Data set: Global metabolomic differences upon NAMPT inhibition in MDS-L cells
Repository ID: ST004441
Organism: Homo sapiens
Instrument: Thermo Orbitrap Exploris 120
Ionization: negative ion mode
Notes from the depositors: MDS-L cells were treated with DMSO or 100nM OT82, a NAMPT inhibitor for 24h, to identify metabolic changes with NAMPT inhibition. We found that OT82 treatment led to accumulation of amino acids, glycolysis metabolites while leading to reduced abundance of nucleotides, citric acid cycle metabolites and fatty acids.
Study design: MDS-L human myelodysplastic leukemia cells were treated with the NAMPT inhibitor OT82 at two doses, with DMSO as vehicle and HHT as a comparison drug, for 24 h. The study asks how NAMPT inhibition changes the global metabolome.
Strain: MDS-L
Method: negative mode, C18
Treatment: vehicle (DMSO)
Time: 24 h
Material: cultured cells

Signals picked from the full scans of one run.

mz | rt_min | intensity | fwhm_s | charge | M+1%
418.344 | 2.29 | 2.2e5 | 9 | - | -
127.897 | 2.29 | 1.7e5 | 25 | - | -
474.388 | 2.29 | 1.2e5 | 8 | - | -
699.980 | 2.29 | 1.1e5 | 2 | - | -
248.582 | 2.29 | 1.1e5 | 9 | - | -
843.518 | 2.29 | 1.1e5 | 2 | - | -
381.231 | 2.29 | 9.6e4 | 4 | - | -
287.114 | 2.29 | 9.3e4 | 12 | - | -
199.061 | 2.29 | 8.8e4 | 6 | - | -
565.245 | 2.29 | 7.9e4 | 8 | - | -
481.302 | 2.29 | 7.9e4 | 11 | - | -
725.491 | 2.29 | 6.7e4 | 3 | - | -
373.297 | 2.29 | 6.2e4 | 6 | - | -
320.190 | 2.29 | 5.9e4 | 11 | - | -
295.228 | 2.29 | 5.8e4 | 2 | - | -
435.261 | 2.29 | 4.7e4 | 7 | - | -
406.307 | 2.29 | 4.5e4 | 2 | - | -
137.024 | 2.29 | 4.5e4 | 6 | - | -
515.281 | 2.29 | 4.2e4 | 3 | - | -
625.053 | 2.29 | 2.9e5 | 1 | - | -
381.260 | 2.29 | 9.6e4 | 8 | - | -
119.035 | 2.29 | 7.4e4 | 4 | - | -
223.020 | 2.29 | 5.6e4 | 4 | - | -
115.076 | 2.29 | 5.3e4 | 3 | - | -
361.311 | 2.29 | 4.6e4 | 3 | - | -
212.979 | 2.29 | 3.9e4 | 3 | - | -
344.175 | 2.30 | 2.0e5 | 10 | - | -
84.951 | 2.30 | 2.0e5 | 15 | - | -
433.335 | 2.30 | 6.3e4 | 6 | - | -
137.892 | 2.30 | 4.7e4 | 4 | - | -
310.178 | 2.30 | 8.5e4 | 6 | - | -
152.002 | 2.30 | 6.4e4 | 8 | - | -
119.933 | 2.30 | 5.6e4 | 5 | - | -
321.211 | 2.30 | 5.3e4 | 11 | - | -
395.239 | 2.30 | 4.1e4 | 3 | - | -
248.080 | 2.31 | 3.8e5 | 51 | - | -
266.151 | 2.31 | 2.4e5 | 61 | - | -
345.168 | 2.31 | 9.2e4 | 5 | - | -
599.508 | 2.31 | 6.8e4 | 6 | - | -
510.263 | 2.31 | 6.7e4 | 3 | - | -
227.129 | 2.31 | 5.9e4 | 2 | - | -
511.313 | 2.31 | 5.5e4 | 1 | - | -
241.996 | 2.31 | 5.2e4 | 6 | - | -
115.004 | 2.31 | 4.8e4 | 2 | - | -
103.957 | 2.31 | 4.7e4 | 3 | - | -
409.245 | 2.31 | 4.7e4 | 2 | - | -
157.872 | 2.31 | 4.5e4 | 2 | - | -
442.266 | 2.31 | 4.4e4 | 6 | - | -
118.933 | 2.31 | 3.1e5 | 4 | - | -
401.141 | 2.31 | 1.8e5 | 15 | - | -
596.334 | 2.31 | 1.7e5 | 1 | - | -
597.338 | 2.31 | 1.3e5 | 1 | - | -
677.449 | 2.31 | 9.9e4 | 4 | 1 | 68
869.534 | 2.31 | 9.3e4 | 2 | - | -
417.172 | 2.31 | 8.6e4 | 8 | - | -
527.200 | 2.31 | 6.4e4 | 2 | - | -
285.098 | 2.31 | 5.1e4 | 6 | - | -
261.098 | 2.31 | 4.9e4 | 2 | - | -
116.972 | 2.32 | 2.3e5 | 18 | - | -
397.226 | 2.32 | 1.3e5 | 12 | - | -
527.450 | 2.32 | 1.3e5 | 2 | 1 | 49
420.153 | 2.32 | 9.9e4 | 4 | - | -
267.144 | 2.32 | 9.6e4 | 4 | - | -
503.359 | 2.32 | 7.2e4 | 1 | - | -
545.264 | 2.32 | 7.0e4 | 4 | - | -
85.004 | 2.32 | 6.4e4 | 2 | - | -
285.207 | 2.32 | 5.3e4 | 8 | - | -
271.082 | 2.32 | 5.1e4 | 2 | - | -
687.579 | 2.32 | 4.0e4 | 2 | - | -
299.114 | 2.32 | 3.5e4 | 3 | - | -
613.033 | 2.32 | 2.8e5 | 1 | - | -
107.015 | 2.32 | 9.8e4 | 1 | - | -
588.988 | 2.32 | 9.3e4 | 2 | - | -
713.491 | 2.32 | 5.2e4 | 4 | - | -
166.994 | 2.33 | 2.7e5 | 59 | - | -
399.252 | 2.33 | 7.1e4 | 11 | - | -
368.193 | 2.33 | 4.9e4 | 8 | - | -
68.002 | 2.33 | 4.8e4 | 1 | - | -
341.270 | 2.33 | 1.2e5 | 2 | - | -
330.292 | 2.33 | 7.2e4 | 12 | - | -
725.491 | 2.33 | 4.7e4 | 3 | - | -
371.280 | 2.33 | 5.8e4 | 2 | - | -
136.991 | 2.33 | 3.4e4 | 2 | - | -
481.302 | 2.34 | 7.0e4 | 13 | - | -
199.098 | 2.34 | 5.8e4 | 8 | - | -
395.293 | 2.34 | 4.5e4 | 4 | - | -
861.550 | 2.34 | 4.4e4 | 2 | - | -
95.952 | 2.34 | 4.3e4 | 1 | - | -
409.245 | 2.34 | 4.1e4 | 3 | - | -
257.067 | 2.34 | 3.3e4 | 2 | - | -
491.359 | 2.34 | 9.6e4 | 3 | - | -
275.165 | 2.34 | 5.0e4 | 1 | - | -
267.158 | 2.34 | 4.2e4 | 2 | - | -
279.164 | 2.34 | 4.1e4 | 4 | - | -
515.450 | 2.35 | 2.6e5 | 2 | 1 | 34
160.868 | 2.35 | 8.1e4 | 5 | - | -
561.438 | 2.35 | 6.9e4 | 14 | - | -
711.981 | 2.35 | 6.2e4 | 2 | - | -
104.954 | 2.35 | 3.8e4 | 2 | - | -
157.872 | 2.35 | 3.8e4 | 2 | - | -
126.905 | 2.35 | 3.7e4 | 3 | - | -
87.009 | 2.35 | 3.0e5 | 15 | - | -
289.129 | 2.35 | 4.5e4 | 5 | - | -
587.339 | 2.36 | 4.0e5 | 42 | - | -
103.040 | 2.36 | 3.5e5 | 5 | - | -
611.329 | 2.36 | 1.4e5 | 13 | - | -
285.244 | 2.36 | 1.1e5 | 4 | - | -
612.330 | 2.36 | 9.0e4 | 4 | - | -
712.988 | 2.36 | 8.6e4 | 2 | - | -
327.180 | 2.36 | 8.1e4 | 16 | - | -
551.362 | 2.36 | 7.3e4 | 13 | - | -
704.569 | 2.36 | 6.2e4 | 2 | - | -
527.199 | 2.36 | 6.1e4 | 4 | - | -
780.519 | 2.36 | 5.3e4 | 2 | - | -
513.355 | 2.36 | 5.1e4 | 3 | - | -
221.082 | 2.36 | 4.9e4 | 2 | - | -
156.997 | 2.36 | 4.6e4 | 6 | - | -
183.066 | 2.36 | 4.3e4 | 2 | - | -
199.007 | 2.36 | 9.4e4 | 3 | - | -
115.004 | 2.36 | 5.9e4 | 3 | - | -
337.236 | 2.36 | 4.3e4 | 2 | - | -
135.042 | 2.36 | 4.1e4 | 4 | - | -
117.020 | 2.36 | 4.0e4 | 4 | - | -
438.253 | 2.36 | 2.9e4 | 2 | - | -
568.982 | 2.37 | 2.4e5 | 2 | - | -
629.003 | 2.37 | 1.8e5 | 1 | - | -
606.956 | 2.37 | 1.6e5 | 1 | - | -
135.945 | 2.37 | 7.2e4 | 19 | - | -
344.170 | 2.37 | 5.3e4 | 5 | - | -
604.959 | 2.37 | 2.0e5 | 1 | - | -
423.074 | 2.37 | 1.5e5 | 1 | - | -
811.532 | 2.37 | 4.9e4 | 3 | - | -
790.559 | 2.37 | 3.7e4 | 3 | - | -
819.518 | 2.37 | 3.4e5 | 2 | 1 | 43
180.034 | 2.37 | 2.0e5 | 22 | - | -
443.259 | 2.37 | 1.0e5 | 14 | - | -
231.051 | 2.37 | 5.6e4 | 5 | - | -
145.027 | 2.37 | 4.9e4 | 1 | - | -
206.960 | 2.38 | 4.3e4 | 2 | - | -
283.119 | 2.38 | 4.1e4 | 2 | - | -
761.516 | 2.38 | 3.7e4 | 2 | - | -
589.469 | 2.38 | 3.5e4 | 4 | - | -
118.918 | 2.38 | 9.8e4 | 9 | - | -
367.270 | 2.38 | 8.0e4 | 28 | - | -
663.029 | 2.38 | 7.7e4 | 1 | - | -
121.944 | 2.38 | 5.5e4 | 3 | - | -
223.170 | 2.38 | 5.4e4 | 3 | - | -
95.952 | 2.38 | 4.4e4 | 3 | - | -
317.161 | 2.38 | 3.9e4 | 4 | - | -
564.250 | 2.38 | 3.9e4 | 5 | - | -
137.987 | 2.38 | 3.7e4 | 1 | - | -
269.249 | 2.38 | 3.6e4 | 3 | - | -
69.009 | 2.38 | 3.5e4 | 2 | - | -
68.002 | 2.39 | 6.1e4 | 2 | - | -
185.045 | 2.39 | 4.9e4 | 3 | - | -
233.103 | 2.39 | 4.2e4 | 3 | - | -
501.435 | 2.39 | 3.5e4 | 3 | - | -
645.993 | 2.39 | 1.4e5 | 1 | - | -
670.038 | 2.39 | 1.3e5 | 2 | - | -
673.012 | 2.39 | 9.7e4 | 2 | - | -
679.024 | 2.39 | 6.3e4 | 2 | - | -
71.014 | 2.39 | 5.5e4 | 13 | - | -
545.264 | 2.39 | 3.5e4 | 5 | - | -
249.078 | 2.40 | 6.1e4 | 9 | - | -
75.009 | 2.40 | 5.5e4 | 12 | - | -
124.002 | 2.40 | 5.3e4 | 6 | - | -
295.228 | 2.40 | 7.4e4 | 8 | - | -
510.262 | 2.40 | 4.9e4 | 5 | - | -
430.354 | 2.40 | 4.2e4 | 2 | - | -
445.336 | 2.40 | 4.0e4 | 2 | - | -
564.344 | 2.41 | 3.0e5 | 5 | 1 | 44
613.560 | 2.41 | 1.4e5 | 3 | - | -
429.214 | 2.41 | 1.2e5 | 2 | - | -
308.198 | 2.41 | 6.3e4 | 5 | - | -
74.025 | 2.41 | 4.4e4 | 4 | - | -
699.477 | 2.41 | 4.3e4 | 2 | - | -
533.352 | 2.41 | 3.6e5 | 46 | - | -
113.061 | 2.41 | 8.5e4 | 8 | - | -
311.259 | 2.41 | 8.3e4 | 3 | - | -
489.269 | 2.41 | 6.6e4 | 4 | - | -
179.035 | 2.41 | 5.5e4 | 5 | - | -
180.957 | 2.41 | 4.9e4 | 7 | - | -
214.859 | 2.41 | 4.6e4 | 2 | - | -
812.545 | 2.41 | 4.5e4 | 1 | - | -
436.343 | 2.41 | 4.1e4 | 3 | - | -
240.077 | 2.41 | 3.7e4 | 4 | - | -
412.171 | 2.41 | 3.7e4 | 3 | - | -
129.976 | 2.41 | 3.5e4 | 2 | - | -
287.150 | 2.41 | 3.3e4 | 2 | - | -
589.336 | 2.42 | 1.7e5 | 29 | - | -
586.532 | 2.42 | 7.4e4 | 17 | - | -
134.035 | 2.42 | 6.6e4 | 13 | - | -
137.892 | 2.42 | 4.2e4 | 2 | - | -
112.999 | 2.42 | 4.0e4 | 2 | - | -
455.276 | 2.42 | 3.3e4 | 3 | - | -
451.362 | 2.42 | 2.9e4 | 2 | - | -
250.145 | 2.42 | 3.7e5 | 1 | - | -
129.056 | 2.42 | 2.4e5 | 25 | - | -
541.466 | 2.42 | 1.4e5 | 2 | - | -
352.207 | 2.42 | 1.3e5 | 7 | - | -
